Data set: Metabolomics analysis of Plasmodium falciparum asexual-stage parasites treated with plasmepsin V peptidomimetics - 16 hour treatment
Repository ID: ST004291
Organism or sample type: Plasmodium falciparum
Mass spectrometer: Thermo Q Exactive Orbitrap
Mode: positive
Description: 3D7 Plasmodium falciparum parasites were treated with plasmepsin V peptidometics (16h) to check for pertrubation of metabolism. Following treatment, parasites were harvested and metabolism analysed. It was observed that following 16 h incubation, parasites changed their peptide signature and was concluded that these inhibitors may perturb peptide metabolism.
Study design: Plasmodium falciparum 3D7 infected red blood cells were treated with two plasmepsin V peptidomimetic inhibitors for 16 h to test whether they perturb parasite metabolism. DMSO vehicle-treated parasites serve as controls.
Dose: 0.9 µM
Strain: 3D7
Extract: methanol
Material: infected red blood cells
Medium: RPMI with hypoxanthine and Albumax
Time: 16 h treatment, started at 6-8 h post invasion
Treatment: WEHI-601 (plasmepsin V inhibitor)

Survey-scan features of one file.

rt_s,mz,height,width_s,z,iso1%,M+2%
831,362.076,4.3e5,15,-,-,-
831,336.086,9.0e4,11,-,-,-
831,104.107,7.3e4,19,-,-,-
832,174.087,2.5e5,18,-,-,-
832,511.074,1.1e5,14,-,-,-
832,258.081,1.1e5,11,-,-,-
832,261.144,6.7e4,11,-,-,-
832,533.057,6.4e4,5,-,-,-
832,124.999,6.2e4,7,-,-,-
832,495.101,5.9e4,9,-,-,-
833,549.031,6.3e4,11,-,-,-
833,490.250,5.8e4,16,-,-,-
833,133.049,5.3e4,16,-,-,-
833,198.089,5.3e4,6,-,-,-
833,432.056,4.7e4,6,-,-,-
834,130.159,4.7e4,8,-,-,-
835,212.061,6.5e4,5,-,-,-
835,293.997,6.1e4,5,-,-,-
835,146.081,4.9e4,17,-,-,-
835,188.115,4.2e4,10,-,-,-
836,375.223,3.0e5,14,1,22,-
836,148.039,5.5e4,9,-,-,-
836,363.079,4.9e4,9,-,-,-
837,112.050,3.6e5,13,-,-,-
837,169.049,7.5e4,9,-,-,-
837,224.084,4.3e4,7,-,-,-
837,314.144,3.9e4,9,-,-,-
838,240.108,1.2e5,14,-,-,-
838,237.565,9.4e4,8,-,-,-
838,213.177,4.8e4,5,-,-,-
838,750.927,4.0e4,5,-,-,-
839,212.087,2.2e5,11,-,-,-
839,132.025,5.6e4,3,-,-,-
839,499.057,5.2e4,9,-,-,-
839,724.528,5.1e4,9,-,-,-
840,338.050,6.6e4,14,-,-,-
840,177.043,5.5e4,7,-,-,-
840,177.091,5.4e4,16,-,-,-
841,247.092,4.3e5,16,1,8,-
841,132.055,2.1e5,8,-,-,-
841,187.060,1.5e5,15,-,-,-
841,252.126,9.0e4,9,-,-,-
841,340.047,6.8e4,10,-,-,-
841,218.110,5.6e4,8,-,-,-
842,709.070,2.7e5,17,-,-,-
843,330.139,1.2e5,10,-,-,-
843,343.152,8.1e4,5,-,-,-
843,775.850,7.6e4,11,-,-,-
843,251.069,7.1e4,8,-,-,-
843,264.119,6.9e4,10,-,-,-
843,884.534,6.0e4,6,-,-,-
843,728.005,3.8e4,9,-,-,-
843,733.994,4.2e5,22,-,-,-
844,717.059,3.3e5,16,-,-,-
844,412.137,2.3e5,11,-,-,-
844,729.999,1.8e5,13,-,-,-
844,198.072,6.4e4,8,-,-,-
844,707.072,4.2e4,15,-,-,-
845,258.119,4.0e5,10,-,-,-
845,133.063,1.5e5,6,-,-,-
845,97.028,9.4e4,12,-,-,-
845,758.917,8.7e4,19,-,-,-
845,336.690,5.1e4,10,-,-,-
846,735.991,4.0e5,18,-,-,-
846,719.056,1.7e5,15,-,-,-
846,114.055,1.7e5,12,-,-,-
846,198.122,9.5e4,5,-,-,-
847,754.921,2.0e5,15,-,-,-
847,752.925,1.4e5,11,-,-,-
848,731.997,3.6e5,19,-,-,-
848,127.039,2.6e5,17,-,-,-
848,162.076,2.6e5,10,-,-,-
848,737.988,1.8e5,22,-,-,-
848,290.080,1.4e5,7,-,-,-
848,739.984,1.2e5,5,-,-,-
849,170.021,1.6e5,11,-,-,-
849,405.984,1.4e5,10,-,-,-
850,312.128,3.3e5,9,-,-,-
850,308.127,2.5e5,7,-,-,-
850,391.283,2.3e5,204,-,-,-
850,132.101,2.3e5,11,-,-,-
850,87.079,2.1e5,6,-,-,-
850,386.000,5.9e4,5,-,-,-
851,227.677,3.2e5,10,-,-,-
851,179.048,2.5e5,9,-,-,-
851,233.059,1.8e5,13,-,-,-
851,330.073,1.7e5,12,-,-,-
852,87.079,2.8e5,4,-,-,-
852,729.039,2.4e5,9,-,-,-
852,277.102,1.9e5,11,-,-,-
852,423.956,1.9e5,10,-,-,-
852,291.064,1.8e5,9,-,-,-
852,235.021,1.7e5,6,-,-,-
852,766.995,1.6e5,6,-,-,-
852,653.129,7.6e4,7,-,-,-
853,399.089,3.5e5,13,-,-,-
853,264.149,2.8e5,7,-,-,-
853,85.028,2.3e5,12,-,-,-
853,691.081,1.9e5,7,-,-,-
853,311.090,1.9e5,17,-,-,-
